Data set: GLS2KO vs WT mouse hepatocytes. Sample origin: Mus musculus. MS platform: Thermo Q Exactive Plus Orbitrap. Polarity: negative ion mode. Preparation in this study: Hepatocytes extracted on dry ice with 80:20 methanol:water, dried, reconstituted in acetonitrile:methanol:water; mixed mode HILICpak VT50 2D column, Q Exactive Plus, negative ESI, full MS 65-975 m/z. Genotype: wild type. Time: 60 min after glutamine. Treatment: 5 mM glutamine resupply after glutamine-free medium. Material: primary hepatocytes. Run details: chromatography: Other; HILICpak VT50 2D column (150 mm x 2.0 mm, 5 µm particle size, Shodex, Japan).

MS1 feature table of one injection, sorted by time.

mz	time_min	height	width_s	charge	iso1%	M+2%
128.036	23.70	1.9e5	118	-	-	-
160.062	23.70	1.2e5	203	-	-	-
133.015	23.70	1.2e5	16	-	-	-
294.037	23.70	6.4e4	31	-	-	-
142.051	23.70	5.8e4	56	-	-	-
143.035	23.70	5.1e4	10	-	-	-
74.942	23.70	4.4e4	6	-	-	-
174.041	23.70	4.3e4	9	1	10	-
127.052	23.71	2.9e5	3	-	-	-
126.859	23.71	6.8e4	24	-	-	-
159.011	23.71	5.9e4	10	-	-	-
99.050	23.71	4.8e4	4	-	-	-
100.961	23.71	4.8e4	24	-	-	-
126.925	23.72	1.1e5	6	-	-	-
101.025	23.74	1.2e5	27	-	-	-
126.952	23.74	6.1e4	14	-	-	-
119.035	23.75	1.1e5	36	1	4	-
187.109	23.75	5.4e4	303	-	-	-
126.925	23.77	1.1e5	4	-	-	-
254.927	23.77	6.6e4	28	-	-	-
366.824	23.77	5.2e4	31	-	-	-
194.968	23.78	4.4e4	30	-	-	-
126.886	23.83	9.3e4	5	-	-	-
127.603	23.83	4.4e4	5	-	-	-
127.051	23.84	2.7e5	11	-	-	-
98.025	23.84	9.6e4	121	-	-	-
126.926	23.84	7.4e4	3	-	-	-
69.010	23.84	6.7e4	30	-	-	-
202.073	23.86	6.9e4	16	1	7	-
71.014	23.90	1.8e5	6	1	4	-
133.171	23.91	1.8e5	4	-	-	-
132.857	23.91	1.6e5	6	-	-	-
72.993	23.91	1.3e5	25	-	-	-
252.974	23.91	1.0e5	13	-	-	-
91.004	23.93	2.2e5	9	-	-	-
126.760	23.93	2.1e5	5	-	-	-
132.858	23.93	1.3e5	9	-	-	-
71.014	23.96	1.8e5	6	1	4	-
128.960	23.96	8.1e4	196	-	-	-
126.859	23.96	5.4e4	6	-	-	-
274.956	23.96	4.2e4	15	-	-	-
282.909	23.97	2.0e5	13	1	6	2
289.018	23.97	8.9e4	10	1	11	-
217.017	23.97	7.0e4	10	-	-	-
201.002	23.97	5.8e4	10	-	-	-
222.984	23.99	7.1e4	15	-	-	-
87.009	23.99	4.7e4	6	-	-	-
126.760	24.02	2.2e5	4	-	-	-
200.990	24.03	9.5e4	12	1	18	18
99.050	24.03	6.9e4	6	-	-	-
75.075	24.03	4.3e4	6	-	-	-
126.952	24.04	6.2e4	11	-	-	-
130.984	24.04	4.9e4	13	-	-	-
146.046	24.09	2.0e5	16	1	5	-
98.849	24.10	7.7e4	7	-	-	-
74.943	24.10	4.1e4	7	-	-	-
127.052	24.12	1.4e5	8	-	-	-
126.885	24.12	9.2e4	6	-	-	-
323.030	24.12	7.1e4	18	-	-	-
83.025	24.13	1.5e5	96	1	2	-
130.984	24.13	8.1e4	9	-	-	-
210.951	24.13	4.4e4	29	1	18	8
126.925	24.14	1.1e5	5	-	-	-
232.932	24.14	4.3e4	28	1	17	-
126.926	24.16	9.7e4	8	-	-	-
85.005	24.17	1.2e5	28	-	-	-
126.760	24.19	1.0e5	4	-	-	-
102.957	24.19	4.6e4	4	-	-	-
126.886	24.22	8.8e4	4	-	-	-
126.859	24.22	5.7e4	11	-	-	-
126.884	24.23	6.3e4	7	-	-	-
91.004	24.25	2.2e5	5	-	-	-
114.989	24.28	1.6e5	45	-	-	-
130.984	24.28	9.5e4	20	-	-	-
127.602	24.28	8.8e4	4	-	-	-
126.214	24.28	8.8e4	4	-	-	-
308.016	24.28	4.2e4	16	-	-	-
126.925	24.34	1.1e5	10	-	-	-
126.926	24.34	4.9e4	18	-	-	-
256.044	24.35	1.0e5	17	1	9	-
170.046	24.35	7.1e4	9	1	15	-
189.060	24.38	2.8e5	15	-	-	-
315.970	24.38	2.4e5	11	1	7	-
78.959	24.38	1.1e5	9	-	-	-
210.039	24.38	1.1e5	16	1	10	-
337.952	24.38	7.6e4	15	1	6	-
126.860	24.38	4.4e4	4	-	-	-
278.027	24.40	7.1e4	17	-	-	-
91.004	24.41	2.4e5	9	-	-	-
126.859	24.41	6.9e4	9	-	-	-
69.010	24.41	6.1e4	15	-	-	-
128.036	24.42	2.5e5	26	-	-	-
256.032	24.42	7.9e4	16	-	-	-
144.067	24.44	2.3e5	204	1	7	-
126.952	24.44	7.5e4	11	-	-	-
272.959	24.44	4.7e4	54	-	-	-
69.010	24.45	5.3e4	3	-	-	-
126.860	24.45	4.7e4	4	-	-	-
126.884	24.45	4.2e4	4	-	-	-
126.859	24.53	7.0e4	9	-	-	-
99.050	24.54	5.5e4	4	-	-	-
98.849	24.55	6.9e4	7	-	-	-
91.004	24.57	2.2e5	9	-	-	-
147.030	24.57	1.6e5	14	-	-	-
127.052	24.57	1.3e5	7	-	-	-
69.010	24.57	7.1e4	6	-	-	-
229.012	24.57	6.3e4	22	-	-	-
172.911	24.57	4.9e4	8	-	-	-
78.959	24.58	8.4e4	7	-	-	-
101.025	24.60	2.6e5	33	-	-	-
85.005	24.60	1.1e5	12	-	-	-
89.025	24.60	9.6e4	30	-	-	-
126.952	24.60	7.0e4	31	-	-	-
126.887	24.61	4.2e4	3	-	-	-
78.959	24.65	6.6e4	18	-	-	-
126.925	24.67	1.2e5	7	-	-	-
126.885	24.68	1.2e5	5	-	-	-
126.760	24.68	1.1e5	6	-	-	-
130.984	24.68	8.9e4	25	-	-	-
166.997	24.68	8.4e4	27	-	-	-
212.990	24.68	4.5e4	24	-	-	-
91.004	24.71	2.0e5	8	-	-	-
126.885	24.73	1.1e5	8	-	-	-
126.859	24.73	6.0e4	19	-	-	-
126.925	24.74	1.0e5	9	-	-	-
85.005	24.76	9.9e4	5	-	-	-
126.214	24.76	6.4e4	6	-	-	-
127.602	24.76	6.4e4	5	-	-	-
126.925	24.77	8.7e4	8	-	-	-
226.967	24.80	1.7e5	92	1	16	-
294.954	24.80	5.5e4	65	-	-	-
83.025	24.82	1.4e5	24	-	-	-
126.885	24.83	8.0e4	4	-	-	-
126.952	24.83	6.4e4	12	-	-	-
72.993	24.85	8.0e4	40	-	-	-
126.926	24.89	6.6e4	11	-	-	-
160.976	24.95	2.1e5	44	-	-	-
91.004	24.96	2.1e5	7	-	-	-
126.885	24.98	6.9e4	5	-	-	-
126.858	25.02	6.3e4	5	-	-	-
126.557	25.02	5.3e4	9	-	-	-
126.952	25.06	6.2e4	5	-	-	-
78.959	25.06	4.7e4	9	-	-	-
308.874	25.08	4.1e4	64	-	-	-
126.925	25.12	1.1e5	5	-	-	-
126.885	25.12	8.0e4	6	-	-	-
126.859	25.12	6.7e4	13	-	-	-
126.887	25.14	4.5e4	5	-	-	-
83.025	25.15	1.4e5	65	-	-	-
126.926	25.16	9.9e4	4	-	-	-
126.886	25.16	9.4e4	6	-	-	-
127.603	25.19	4.7e4	6	-	-	-
126.213	25.19	4.6e4	4	-	-	-
91.004	25.22	2.2e5	10	1	3	-
126.885	25.22	9.9e4	4	-	-	-
126.925	25.25	8.7e4	5	-	-	-
128.036	25.27	1.5e5	220	-	-	-
69.010	25.27	6.2e4	36	-	-	-
126.557	25.27	4.7e4	5	3	31	-
78.959	25.27	4.4e4	12	-	-	-
102.056	25.28	2.7e5	245	1	5	-
126.859	25.28	6.7e4	5	-	-	-
323.972	25.31	6.1e4	65	-	-	-
224.904	25.32	1.1e5	58	-	-	-
126.926	25.34	6.7e4	6	-	-	-
126.926	25.35	7.0e4	4	-	-	-
99.050	25.35	5.5e4	13	-	-	-
98.849	25.38	6.3e4	10	-	-	-
126.952	25.41	6.6e4	5	-	-	-
259.023	25.42	1.4e5	18	1	8	-
78.959	25.42	4.1e4	19	-	-	-
91.004	25.45	2.4e5	9	-	-	-
127.051	25.45	1.6e5	3	-	-	-
126.859	25.45	5.5e4	6	-	-	-
182.989	25.47	1.9e5	158	-	-	-
91.004	25.50	2.2e5	5	-	-	-
126.858	25.51	5.5e4	9	-	-	-
126.925	25.58	9.1e4	3	-	-	-
91.004	25.61	1.8e5	4	-	-	-
126.859	25.61	5.2e4	10	-	-	-
98.849	25.61	4.7e4	4	-	-	-
126.885	25.63	9.1e4	11	-	-	-
127.052	25.63	8.8e4	4	-	-	-
126.925	25.64	8.9e4	14	-	-	-
72.993	25.64	6.9e4	5	-	-	-
132.030	25.66	1.9e5	17	-	-	-
126.759	25.66	1.6e5	3	-	-	-
126.952	25.66	5.2e4	5	-	-	-
127.603	25.66	4.9e4	8	-	-	-
126.214	25.67	5.0e4	8	-	-	-
175.036	25.69	2.8e5	16	-	-	-
85.005	25.69	1.2e5	69	-	-	-
72.993	25.69	7.2e4	5	-	-	-
126.925	25.69	7.1e4	5	-	-	-
91.004	25.70	2.1e5	5	-	-	-
69.010	25.70	5.5e4	11	-	-	-
126.885	25.73	7.3e4	10	-	-	-
126.557	25.73	4.6e4	11	-	-	-
126.952	25.76	4.8e4	8	-	-	-
127.051	25.78	2.7e5	12	-	-	-
99.050	25.79	6.6e4	5	-	-	-
69.010	25.79	4.9e4	12	-	-	-
75.076	25.79	4.3e4	4	-	-	-
98.849	25.81	6.6e4	10	-	-	-
414.045	25.82	6.9e4	22	1	13	-
495.951	25.82	4.4e4	24	-	-	-
72.993	25.88	7.4e4	10	-	-	-
126.952	25.91	5.2e4	15	-	-	-
218.068	25.91	4.9e4	17	1	9	-
200.057	25.95	1.7e5	20	-	-	-
127.052	26.03	1.4e5	7	-	-	-
126.760	26.03	1.0e5	4	-	-	-
69.010	26.03	5.1e4	9	-	-	-
126.214	26.03	4.2e4	8	-	-	-
91.004	26.04	2.1e5	5	-	-	-
126.952	26.06	5.2e4	11	-	-	-
224.904	26.09	1.1e5	26	1	3	-
156.031	26.12	2.0e5	20	-	-	-
126.925	26.12	1.0e5	7	-	-	-
72.993	26.12	8.3e4	12	-	-	-
196.023	26.12	5.7e4	19	-	-	-
126.885	26.13	6.7e4	3	-	-	-
126.885	26.15	8.4e4	5	-	-	-
126.926	26.15	5.7e4	8	-	-	-
174.041	26.15	5.0e4	20	-	-	-
127.052	26.16	1.5e5	5	-	-	-
126.760	26.16	1.5e5	4	-	-	-
98.849	26.18	6.1e4	5	-	-	-
126.885	26.19	7.3e4	4	-	-	-
99.050	26.19	6.0e4	7	-	-	-
89.025	26.21	9.3e4	72	-	-	-
69.010	26.21	5.7e4	7	-	-	-
146.046	26.22	2.3e5	4	-	-	-
126.926	26.24	7.3e4	5	-	-	-
126.952	26.24	5.1e4	14	-	-	-
126.886	26.24	5.1e4	14	-	-	-
127.052	26.25	8.4e4	4	-	-	-
91.004	26.28	2.4e5	5	-	-	-
83.025	26.28	1.3e5	12	-	-	-
101.025	26.28	7.9e4	40	-	-	-
98.025	26.28	7.4e4	36	-	-	-
69.010	26.28	7.0e4	7	-	-	-
127.603	26.28	5.1e4	13	-	-	-
126.214	26.28	5.0e4	8	-	-	-
72.993	26.30	7.5e4	6	-	-	-
126.759	26.31	1.2e5	5	-	-	-
127.051	26.34	2.9e5	8	-	-	-
126.858	26.34	4.2e4	5	-	-	-
99.050	26.34	4.2e4	6	-	-	-
126.759	26.43	2.1e5	7	-	-	-
730.095	26.44	7.1e4	43	1	23	-
126.952	26.44	4.1e4	11	-	-	-
662.106	26.46	2.5e5	37	1	22	-
540.055	26.46	1.1e5	43	1	20	4
91.004	26.47	2.4e5	6	1	2	-
126.759	26.50	2.1e5	4	-	-	-
76.012	26.52	5.9e4	6	-	-	-
127.051	26.53	2.4e5	8	-	-	-
134.047	26.54	1.5e5	126	-	-	-
83.025	26.54	1.4e5	25	-	-	-
85.005	26.54	1.3e5	93	-	-	-
72.993	26.54	9.7e4	7	-	-	-
101.025	26.54	9.7e4	227	-	-	-
119.035	26.54	7.5e4	159	-	-	-
126.858	26.54	5.2e4	10	-	-	-
126.884	26.60	5.4e4	5	-	-	-
126.925	26.65	1.0e5	4	-	-	-
98.849	26.65	5.3e4	4	-	-	-
74.942	26.65	4.4e4	8	-	-	-
126.885	26.66	9.0e4	8	-	-	-
99.050	26.68	5.2e4	4	-	-	-
75.076	26.68	4.8e4	4	-	-	-
126.557	26.68	4.8e4	4	-	-	-
126.925	26.69	8.3e4	11	-	-	-
98.025	26.69	6.9e4	104	-	-	-
126.952	26.69	5.6e4	11	-	-	-
89.025	26.71	1.2e5	62	-	-	-
76.012	26.71	1.0e5	23	-	-	-
211.883	26.71	1.0e5	310	-	-	-
72.993	26.71	9.3e4	11	-	-	-
126.926	26.71	9.3e4	4	-	-	-
215.838	26.71	6.2e4	195	-	-	-
99.050	26.71	5.2e4	6	-	-	-
126.885	26.72	9.0e4	8	-	-	-
126.925	26.75	6.8e4	4	-	-	-
127.052	26.76	1.6e5	6	-	-	-
126.884	26.76	5.9e4	3	-	-	-
126.760	26.81	1.3e5	6	-	-	-
91.004	26.82	2.4e5	8	-	-	-
72.993	26.82	6.9e4	7	-	-	-
126.953	26.82	4.9e4	5	-	-	-
126.213	26.84	4.6e4	10	-	-	-
126.886	26.84	4.4e4	9	-	-	-
76.012	26.91	6.5e4	4	-	-	-
126.858	26.95	5.6e4	7	-	-	-
91.004	27.01	2.8e5	29	-	-	-
83.025	27.01	1.6e5	15	1	4	-
96.970	27.01	1.3e5	48	-	-	-
72.993	27.01	1.0e5	37	-	-	-
127.602	27.01	6.4e4	10	-	-	-
126.214	27.01	6.3e4	14	-	-	-
264.818	27.03	4.6e4	105	-	-	-
126.926	27.10	5.2e4	5	-	-	-
126.925	27.12	9.0e4	5	-	-	-
126.885	27.12	7.9e4	6	-	-	-
69.010	27.12	6.9e4	18	-	-	-
126.759	27.15	2.5e5	6	-	-	-
126.885	27.15	9.9e4	6	-	-	-
127.603	27.16	5.4e4	12	-	-	-
127.052	27.18	1.8e5	7	-	-	-
126.925	27.18	7.9e4	14	-	-	-
126.885	27.19	8.8e4	6	-	-	-
126.859	27.19	6.1e4	14	-	-	-
99.050	27.22	4.5e4	7	-	-	-
126.886	27.25	6.2e4	11	-	-	-
126.952	27.25	5.0e4	4	-	-	-
126.557	27.25	4.5e4	10	-	-	-
126.952	27.31	4.9e4	5	-	-	-
126.926	27.34	7.9e4	16	-	-	-
69.010	27.34	6.1e4	11	-	-	-
126.760	27.35	1.2e5	4	-	-	-
76.012	27.35	7.8e4	5	-	-	-
126.952	27.35	5.1e4	4	-	-	-
126.926	27.35	4.6e4	6	-	-	-
127.052	27.38	2.1e5	4	-	-	-
127.602	27.41	4.5e4	9	-	-	-
126.214	27.41	4.5e4	9	-	-	-
126.859	27.45	5.1e4	16	-	-	-
69.010	27.47	4.8e4	5	-	-	-
126.759	27.48	2.7e5	4	-	-	-
256.864	27.50	9.9e4	114	-	-	-
126.858	27.50	5.6e4	10	-	-	-
127.602	27.50	5.1e4	10	-	-	-
127.052	27.51	2.6e5	6	-	-	-
126.885	27.60	9.0e4	4	-	-	-
69.010	27.60	6.2e4	8	-	-	-
126.884	27.60	5.2e4	13	-	-	-
127.602	27.60	4.9e4	4	-	-	-
126.886	27.63	7.2e4	5	-	-	-
126.926	27.64	1.0e5	13	-	-	-
127.052	27.66	1.0e5	4	-	-	-
126.951	27.66	4.9e4	4	-	-	-
91.004	27.67	2.6e5	37	-	-	-
102.056	27.67	2.5e5	20	-	-	-
83.025	27.67	1.3e5	40	-	-	-
96.970	27.67	1.2e5	10	-	-	-
126.925	27.67	1.0e5	8	-	-	-
72.993	27.67	8.2e4	17	-	-	-
146.046	27.67	7.3e4	5	-	-	-
89.025	27.69	8.7e4	23	-	-	-
126.952	27.69	6.2e4	22	-	-	-
127.052	27.72	9.1e4	9	-	-	-
126.885	27.72	8.7e4	13	-	-	-
99.050	27.73	5.0e4	13	-	-	-
126.213	27.76	4.4e4	5	-	-	-
126.759	27.78	1.9e5	6	-	-	-
126.858	27.78	4.6e4	6	-	-	-
250.841	27.79	2.9e5	144	-	-	-
356.898	27.80	7.9e4	112	-	-	-
324.851	27.80	6.6e4	170	-	-	-
270.813	27.85	2.1e5	120	-	-	-
127.603	27.86	5.1e4	10	-	-	-
126.885	27.91	4.2e4	7	-	-	-
126.858	27.95	6.4e4	18	-	-	-
89.025	27.97	9.5e4	94	-	-	-
72.993	27.97	7.6e4	13	-	-	-
69.010	27.97	6.5e4	23	-	-	-
126.952	28.02	6.9e4	12	-	-	-
85.005	28.05	1.5e5	33	-	-	-
127.602	28.05	6.1e4	5	-	-	-
126.760	28.10	1.3e5	3	-	-	-
126.887	28.10	5.0e4	5	-	-	-
127.052	28.13	1.7e5	4	-	-	-
126.925	28.13	1.2e5	4	-	-	-
126.886	28.13	1.0e5	10	-	-	-
126.885	28.14	6.8e4	9	-	-	-
126.214	28.14	6.1e4	25	-	-	-
127.602	28.14	5.7e4	13	-	-	-
126.924	28.18	6.2e4	4	-	-	-
126.859	28.20	5.6e4	9	-	-	-
126.926	28.23	7.5e4	7	-	-	-
182.989	28.24	2.5e5	204	1	2	-
372.937	28.24	1.9e5	109	-	-	-
76.012	28.24	1.0e5	48	-	-	-
72.993	28.24	7.4e4	16	-	-	-
98.849	28.24	4.5e4	3	-	-	-
228.995	28.24	4.5e4	129	-	-	-
74.942	28.24	4.2e4	6	-	-	-
126.925	28.25	9.5e4	5	-	-	-
220.888	28.25	4.6e4	131	-	-	-
126.952	28.30	5.1e4	7	-	-	-
127.602	28.31	5.1e4	7	-	-	-
126.859	28.31	4.6e4	3	-	-	-
126.886	28.33	5.6e4	7	-	-	-
126.214	28.33	4.5e4	4	-	-	-
127.052	28.34	2.4e5	5	-	-	-
126.885	28.34	6.7e4	5	-	-	-
126.858	28.34	6.0e4	11	-	-	-
126.926	28.34	5.7e4	6	-	-	-
126.952	28.37	4.9e4	6	-	-	-
